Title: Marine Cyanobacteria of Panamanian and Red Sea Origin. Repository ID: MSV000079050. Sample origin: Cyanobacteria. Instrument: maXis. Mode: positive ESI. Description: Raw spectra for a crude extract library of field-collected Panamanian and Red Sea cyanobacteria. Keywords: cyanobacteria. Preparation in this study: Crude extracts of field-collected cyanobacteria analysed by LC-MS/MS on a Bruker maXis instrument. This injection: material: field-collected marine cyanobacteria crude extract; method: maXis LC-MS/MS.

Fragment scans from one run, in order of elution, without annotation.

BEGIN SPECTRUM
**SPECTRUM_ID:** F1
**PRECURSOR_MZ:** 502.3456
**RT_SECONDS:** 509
# Mass Abund
105.071 6
147.126 7
165.126 7
167.083 6
183.090 6
196.135 6
207.112 5
220.123 6
359.241 6
411.144 6
442.330 16
443.330 7
444.331 7
502.350 100
END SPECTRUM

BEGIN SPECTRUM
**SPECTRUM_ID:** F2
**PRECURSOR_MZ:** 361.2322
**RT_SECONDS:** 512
# Mass Abund
109.102 2
149.092 2
149.133 4
171.117 2
173.138 4
187.149 2
235.167 2
319.124 2
319.200 6
328.103 2
334.224 3
359.255 20
359.313 2
361.235 100
END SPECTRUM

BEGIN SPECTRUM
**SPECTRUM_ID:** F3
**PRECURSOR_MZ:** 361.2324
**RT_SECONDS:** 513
# Mass Abund
143.082 8
155.083 8
157.048 6
158.087 6
183.114 9
197.036 5
232.121 6
253.211 8
316.168 6
319.202 19
320.215 10
333.174 5
359.258 18
361.234 100
END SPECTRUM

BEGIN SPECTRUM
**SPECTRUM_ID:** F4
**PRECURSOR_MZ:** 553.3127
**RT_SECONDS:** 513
# Mass Abund
168.100 7
253.106 11
376.273 7
421.237 10
435.254 16
436.257 12
463.286 6
479.280 8
507.274 14
508.280 16
550.394 7
551.269 9
551.401 7
553.315 100
END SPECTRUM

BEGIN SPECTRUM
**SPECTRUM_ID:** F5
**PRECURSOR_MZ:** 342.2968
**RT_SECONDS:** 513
# Mass Abund
95.082 15
143.106 12
144.080 14
149.130 10
200.144 8
261.149 9
265.246 17
283.257 10
296.253 12
310.273 100
311.275 13
312.272 9
340.287 9
342.299 9
END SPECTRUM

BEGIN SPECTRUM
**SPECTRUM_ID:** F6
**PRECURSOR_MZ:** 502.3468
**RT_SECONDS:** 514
# Mass Abund
107.089 2
123.080 2
130.160 2
164.144 3
165.126 3
176.112 2
224.199 2
243.148 2
442.329 35
443.332 10
444.335 4
460.339 10
499.409 2
502.351 100
END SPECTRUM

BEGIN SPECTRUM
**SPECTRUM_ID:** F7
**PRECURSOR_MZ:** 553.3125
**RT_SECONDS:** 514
# Mass Abund
311.261 7
421.251 12
434.244 10
435.253 25
436.259 9
463.285 6
493.243 6
495.250 7
507.272 36
508.280 19
551.271 8
551.374 7
551.455 6
553.315 100
END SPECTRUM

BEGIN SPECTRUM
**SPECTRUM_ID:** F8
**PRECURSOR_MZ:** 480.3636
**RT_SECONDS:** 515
# Mass Abund
95.086 16
107.088 22
137.130 20
147.115 15
164.144 38
165.128 80
166.130 32
225.146 11
236.197 17
388.321 73
389.322 33
420.347 100
421.352 49
448.340 17
END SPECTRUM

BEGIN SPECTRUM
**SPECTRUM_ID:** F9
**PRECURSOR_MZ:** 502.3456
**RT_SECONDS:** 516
# Mass Abund
137.131 6
147.119 5
164.141 4
165.129 7
223.113 4
278.209 4
356.215 4
387.249 4
442.328 42
443.330 17
460.337 11
461.329 4
499.402 6
502.349 100
END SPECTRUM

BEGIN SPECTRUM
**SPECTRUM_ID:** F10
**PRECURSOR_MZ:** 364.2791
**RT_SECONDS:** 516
# Mass Abund
119.034 7
121.061 9
149.091 12
149.111 8
171.117 13
173.130 11
176.106 11
187.141 14
194.113 15
195.111 11
266.248 8
337.189 7
345.217 8
364.281 100
END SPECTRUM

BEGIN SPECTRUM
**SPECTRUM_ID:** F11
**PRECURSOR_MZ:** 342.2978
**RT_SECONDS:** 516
# Mass Abund
121.102 8
182.101 6
247.240 6
256.131 6
265.257 9
282.281 11
295.145 10
296.253 7
310.273 100
310.742 7
311.281 10
312.278 6
340.326 6
342.300 17
END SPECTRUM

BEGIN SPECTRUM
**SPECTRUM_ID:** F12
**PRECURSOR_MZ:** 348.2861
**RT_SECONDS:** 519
# Mass Abund
103.055 11
121.063 70
122.067 9
138.092 22
150.108 7
155.023 8
160.086 8
169.133 8
173.132 10
289.191 8
309.173 8
321.220 9
327.110 8
348.289 100
END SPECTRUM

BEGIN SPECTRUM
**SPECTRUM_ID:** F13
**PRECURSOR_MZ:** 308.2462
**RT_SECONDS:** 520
# Mass Abund
109.101 6
120.096 10
131.005 19
142.123 9
182.126 17
191.128 9
245.228 10
253.178 6
263.240 11
289.279 6
291.229 15
293.225 8
306.253 11
308.245 100
END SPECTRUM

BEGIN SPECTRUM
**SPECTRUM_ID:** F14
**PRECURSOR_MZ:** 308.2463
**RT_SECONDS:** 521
# Mass Abund
111.089 22
119.084 31
121.098 20
147.084 35
164.957 23
165.088 16
173.119 37
191.120 19
253.187 16
289.271 23
290.200 26
291.104 21
291.233 17
308.247 100
END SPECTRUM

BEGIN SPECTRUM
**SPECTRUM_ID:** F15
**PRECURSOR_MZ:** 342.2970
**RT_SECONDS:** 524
# Mass Abund
97.103 5
109.102 5
161.089 4
190.104 5
192.180 4
265.249 9
266.257 4
282.277 5
283.267 8
291.198 4
296.258 11
310.273 100
311.279 10
342.301 16
END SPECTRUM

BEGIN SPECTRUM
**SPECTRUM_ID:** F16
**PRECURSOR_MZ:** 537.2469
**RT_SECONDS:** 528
# Mass Abund
286.145 12
447.250 38
448.259 18
463.247 11
476.243 13
491.245 12
492.237 11
493.262 34
494.260 32
517.250 27
519.242 21
520.242 12
535.271 100
537.250 88
END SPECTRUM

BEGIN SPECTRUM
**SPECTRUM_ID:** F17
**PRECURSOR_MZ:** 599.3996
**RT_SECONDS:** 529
# Mass Abund
109.100 11
121.100 11
145.100 8
183.122 10
427.266 9
479.248 9
503.241 12
504.247 11
521.252 12
553.279 68
554.289 28
579.382 8
597.267 100
599.404 8
END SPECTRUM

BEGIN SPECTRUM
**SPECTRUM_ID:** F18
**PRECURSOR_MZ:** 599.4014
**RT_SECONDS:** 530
# Mass Abund
133.101 9
149.096 10
157.104 8
163.110 8
181.116 10
200.076 9
302.199 9
503.239 17
521.249 12
553.280 40
554.282 17
580.267 9
597.270 100
597.397 17
END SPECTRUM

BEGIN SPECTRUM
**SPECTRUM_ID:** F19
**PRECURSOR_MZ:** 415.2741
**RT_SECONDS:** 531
# Mass Abund
105.067 8
147.112 7
149.092 11
194.104 16
220.161 7
260.195 8
269.192 9
302.197 9
316.211 9
356.294 30
357.298 15
371.207 7
413.309 17
415.277 100
END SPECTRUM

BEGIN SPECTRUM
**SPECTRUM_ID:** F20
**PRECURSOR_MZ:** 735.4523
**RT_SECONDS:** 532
# Mass Abund
147.118 7
204.153 7
283.150 8
287.170 7
289.121 8
337.272 8
344.179 8
350.272 8
360.160 7
393.221 10
682.440 9
732.395 9
733.471 11
735.457 100
END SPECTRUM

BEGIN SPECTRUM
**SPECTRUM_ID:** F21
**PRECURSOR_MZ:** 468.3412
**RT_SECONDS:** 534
# Mass Abund
102.056 6
103.056 8
173.134 5
206.124 8
249.193 5
255.158 8
281.188 6
328.778 9
383.193 7
430.292 6
448.382 9
466.289 9
466.391 52
468.344 100
END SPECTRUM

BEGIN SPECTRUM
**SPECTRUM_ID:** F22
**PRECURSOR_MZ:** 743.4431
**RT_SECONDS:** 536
# Mass Abund
261.147 10
343.220 10
374.305 12
381.207 12
382.205 14
396.226 39
439.265 10
447.253 13
462.271 10
529.348 11
589.366 13
683.431 10
741.401 11
743.447 100
END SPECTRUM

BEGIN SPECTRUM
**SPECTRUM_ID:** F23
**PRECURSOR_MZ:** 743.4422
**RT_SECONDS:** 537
# Mass Abund
147.080 9
259.129 11
273.146 21
274.149 9
289.144 16
364.244 10
381.200 20
396.229 18
397.232 9
398.285 13
410.262 12
589.352 14
653.406 8
743.449 100
END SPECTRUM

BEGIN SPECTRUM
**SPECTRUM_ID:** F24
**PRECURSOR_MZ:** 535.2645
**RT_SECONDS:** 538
# Mass Abund
146.098 5
206.121 5
460.232 5
478.237 5
489.228 9
489.265 10
490.236 6
502.237 7
503.245 5
508.276 4
517.226 13
518.246 6
533.393 7
535.267 100
END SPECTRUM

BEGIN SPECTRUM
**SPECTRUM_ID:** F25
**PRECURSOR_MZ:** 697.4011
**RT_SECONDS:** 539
# Mass Abund
213.162 8
333.204 8
341.177 9
343.221 10
383.215 14
483.291 10
538.455 9
544.315 16
552.791 8
619.371 8
694.415 9
694.491 7
695.388 12
697.408 100
END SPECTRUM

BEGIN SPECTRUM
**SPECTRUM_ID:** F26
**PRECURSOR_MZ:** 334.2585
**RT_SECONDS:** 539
# Mass Abund
149.104 14
161.136 12
175.999 14
207.108 14
231.043 14
231.128 14
251.199 15
273.136 11
287.184 14
315.284 17
324.114 14
332.226 16
332.335 30
334.263 100
END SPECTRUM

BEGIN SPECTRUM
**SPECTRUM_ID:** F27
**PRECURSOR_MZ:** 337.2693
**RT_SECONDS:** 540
# Mass Abund
131.003 3
133.083 3
135.115 3
147.116 3
163.011 3
199.051 4
241.161 4
257.051 3
265.198 3
297.211 4
334.762 3
335.261 4
335.298 5
337.273 100
END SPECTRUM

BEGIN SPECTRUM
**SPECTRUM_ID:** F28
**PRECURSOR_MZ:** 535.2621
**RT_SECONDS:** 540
# Mass Abund
146.093 11
206.119 15
461.231 9
473.186 7
473.236 8
489.229 23
490.219 10
502.203 14
517.219 37
518.225 12
519.257 9
533.245 8
533.386 20
535.262 100
END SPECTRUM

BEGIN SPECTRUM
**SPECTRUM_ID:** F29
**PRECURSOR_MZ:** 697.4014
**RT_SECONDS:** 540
# Mass Abund
52.937 8
135.078 7
159.114 8
178.104 7
184.090 7
274.153 8
325.174 8
336.186 7
387.279 9
527.283 8
637.385 16
654.361 7
694.432 9
697.406 100
END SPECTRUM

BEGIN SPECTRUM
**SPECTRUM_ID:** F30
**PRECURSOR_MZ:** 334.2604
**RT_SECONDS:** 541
# Mass Abund
113.007 53
152.999 48
168.092 46
186.122 50
205.009 41
207.171 48
255.238 45
263.178 34
279.184 38
292.254 63
317.158 50
319.257 39
332.330 61
334.264 100
END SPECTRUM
